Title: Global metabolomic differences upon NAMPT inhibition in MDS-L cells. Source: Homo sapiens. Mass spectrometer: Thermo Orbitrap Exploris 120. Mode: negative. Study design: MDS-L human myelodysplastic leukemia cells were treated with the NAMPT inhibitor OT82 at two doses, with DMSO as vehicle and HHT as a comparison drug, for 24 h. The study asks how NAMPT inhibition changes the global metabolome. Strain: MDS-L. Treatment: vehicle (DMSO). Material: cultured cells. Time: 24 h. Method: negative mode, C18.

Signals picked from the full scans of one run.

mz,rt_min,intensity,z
391.197,1.88,7.4e4,-
376.206,1.88,6.3e4,-
97.066,1.88,5.4e4,-
195.066,1.88,5.2e4,-
465.190,1.88,4.4e4,-
185.043,1.88,3.8e4,-
121.030,1.88,2.2e5,-
307.065,1.88,1.1e5,-
462.963,1.88,1.1e5,-
145.051,1.88,9.3e4,-
142.975,1.88,7.2e4,-
295.137,1.88,7.1e4,-
459.187,1.88,5.2e4,-
302.099,1.88,5.1e4,-
294.083,1.88,4.7e4,-
259.191,1.88,4.5e4,-
171.139,1.88,4.2e4,-
257.176,1.89,3.6e5,1
119.947,1.89,1.3e5,-
554.346,1.89,1.2e5,-
283.137,1.89,1.1e5,-
146.025,1.89,1.0e5,-
327.218,1.89,9.2e4,-
309.171,1.89,8.7e4,-
209.004,1.89,6.3e4,-
489.234,1.89,5.0e4,-
343.213,1.89,2.7e5,-
359.171,1.89,2.2e5,-
256.192,1.89,1.5e5,-
295.119,1.89,1.4e5,-
253.108,1.89,1.4e5,-
99.045,1.89,1.3e5,-
476.979,1.89,1.3e5,-
392.977,1.89,1.2e5,-
267.124,1.89,1.1e5,-
401.302,1.89,1.1e5,-
534.984,1.89,9.2e4,-
363.202,1.89,9.0e4,-
338.060,1.89,9.0e4,-
151.040,1.89,6.6e4,-
506.990,1.89,6.2e4,-
540.331,1.89,5.2e4,-
461.203,1.89,4.5e4,-
328.148,1.89,4.1e4,-
313.129,1.90,2.4e5,-
135.045,1.90,1.9e5,-
102.957,1.90,1.6e5,-
277.184,1.90,1.4e5,-
341.161,1.90,1.3e5,-
211.134,1.90,8.9e4,-
309.134,1.90,6.1e4,-
487.219,1.90,5.3e4,-
117.019,1.90,5.2e4,-
276.992,1.90,5.0e4,-
153.092,1.90,4.9e4,-
421.163,1.90,4.9e4,-
315.145,1.90,3.8e5,1
329.233,1.90,3.2e5,1
373.187,1.90,2.1e5,1
309.153,1.90,2.1e5,-
92.928,1.90,1.7e5,-
387.166,1.90,1.6e5,-
435.202,1.90,1.4e5,-
401.218,1.90,1.0e5,-
355.140,1.90,8.4e4,-
281.103,1.90,7.1e4,-
270.208,1.90,6.9e4,-
341.124,1.90,6.5e4,-
349.142,1.90,6.4e4,-
282.084,1.90,5.8e4,-
129.976,1.90,5.6e4,-
457.244,1.90,5.1e4,-
201.906,1.90,4.3e4,-
371.171,1.91,1.4e5,-
431.192,1.91,1.4e5,-
371.207,1.91,1.1e5,-
225.113,1.91,1.1e5,-
385.150,1.91,7.5e4,-
407.184,1.91,7.5e4,-
355.195,1.91,7.4e4,-
375.239,1.91,7.3e4,-
537.238,1.91,6.9e4,-
325.202,1.91,6.7e4,-
360.175,1.91,6.4e4,-
263.165,1.91,6.3e4,-
197.082,1.91,5.8e4,-
194.989,1.91,5.5e4,-
305.033,1.91,5.4e4,-
355.112,1.91,1.4e5,-
365.140,1.91,1.3e5,-
347.171,1.91,1.2e5,-
333.135,1.91,1.0e5,-
323.107,1.91,9.8e4,-
445.208,1.91,9.3e4,-
111.045,1.91,6.1e4,-
347.151,1.91,5.7e4,-
434.167,1.91,5.2e4,-
283.191,1.91,4.9e4,-
65.015,1.92,3.3e5,-
237.062,1.92,1.8e5,-
373.150,1.92,1.7e5,-
601.323,1.92,1.4e5,-
253.093,1.92,1.3e5,-
225.062,1.92,1.2e5,-
345.192,1.92,1.2e5,-
295.086,1.92,9.7e4,-
223.046,1.92,8.9e4,-
528.309,1.92,7.0e4,-
187.061,1.92,6.8e4,-
407.148,1.92,6.6e4,-
441.214,1.92,6.5e4,-
385.223,1.92,6.4e4,-
443.229,1.92,6.0e4,-
405.132,1.92,5.3e4,-
130.087,1.92,4.8e4,-
295.155,1.92,4.3e4,-
411.202,1.92,3.7e4,-
182.989,1.92,2.8e5,-
301.129,1.92,2.0e5,-
299.186,1.92,1.7e5,-
327.145,1.92,1.7e5,-
146.966,1.92,1.4e5,-
223.028,1.92,1.2e5,-
277.144,1.92,1.2e5,-
94.925,1.92,1.1e5,-
399.166,1.92,1.0e5,-
144.045,1.92,1.0e5,-
223.125,1.92,8.2e4,-
369.155,1.92,8.0e4,-
177.041,1.92,7.9e4,-
159.939,1.92,7.4e4,-
149.010,1.92,4.7e4,-
429.213,1.92,1.2e5,-
291.200,1.92,1.0e5,-
236.105,1.92,7.4e4,-
363.122,1.92,7.0e4,-
104.954,1.92,7.0e4,-
415.161,1.92,5.9e4,-
183.066,1.92,5.0e4,-
364.125,1.92,4.8e4,-
129.019,1.92,4.4e4,-
345.050,1.93,1.8e5,-
366.221,1.93,1.4e5,-
321.174,1.93,8.2e4,-
348.093,1.93,4.9e4,-
555.273,1.93,2.2e5,-
323.169,1.93,2.0e5,-
335.021,1.93,1.4e5,-
169.087,1.93,1.4e5,-
273.075,1.93,1.2e5,-
223.020,1.93,9.6e4,-
165.837,1.93,8.6e4,-
163.840,1.93,6.9e4,-
499.126,1.93,4.5e4,-
275.114,1.93,3.9e4,-
177.056,1.93,3.6e4,-
379.156,1.94,3.5e5,1
369.127,1.94,2.9e5,-
142.020,1.94,2.3e5,-
160.936,1.94,2.2e5,-
271.192,1.94,2.0e5,-
136.863,1.94,1.2e5,-
371.124,1.94,9.6e4,-
359.207,1.94,8.9e4,-
183.013,1.94,8.6e4,-
459.224,1.94,8.3e4,-
461.159,1.94,6.4e4,-
429.250,1.94,5.8e4,-
329.197,1.94,5.3e4,-
143.021,1.94,5.2e4,-
138.020,1.94,1.8e5,-
385.187,1.94,1.1e5,-
396.146,1.94,8.8e4,-
229.145,1.94,7.8e4,-
337.018,1.94,4.8e4,-
283.104,1.95,2.9e5,-
313.114,1.95,1.1e5,-
597.305,1.95,6.6e4,-
223.118,1.95,3.5e5,-
297.120,1.95,3.2e5,-
168.030,1.95,2.7e5,-
277.181,1.95,7.0e4,-
128.005,1.95,6.8e4,-
447.224,1.95,5.4e4,-
275.072,1.95,5.3e4,-
409.146,1.95,4.6e4,-
201.113,1.95,4.0e4,-
87.045,1.96,8.8e4,-
167.108,1.96,3.6e4,-
339.145,1.96,2.2e5,-
337.184,1.96,1.3e5,-
480.310,1.96,1.2e5,-
475.175,1.96,7.4e4,-
457.208,1.96,6.5e4,-
350.109,1.96,6.4e4,-
471.224,1.96,5.4e4,-
334.114,1.96,4.9e4,-
251.114,1.96,4.9e4,-
457.236,1.96,4.9e4,-
393.172,1.96,3.3e5,1
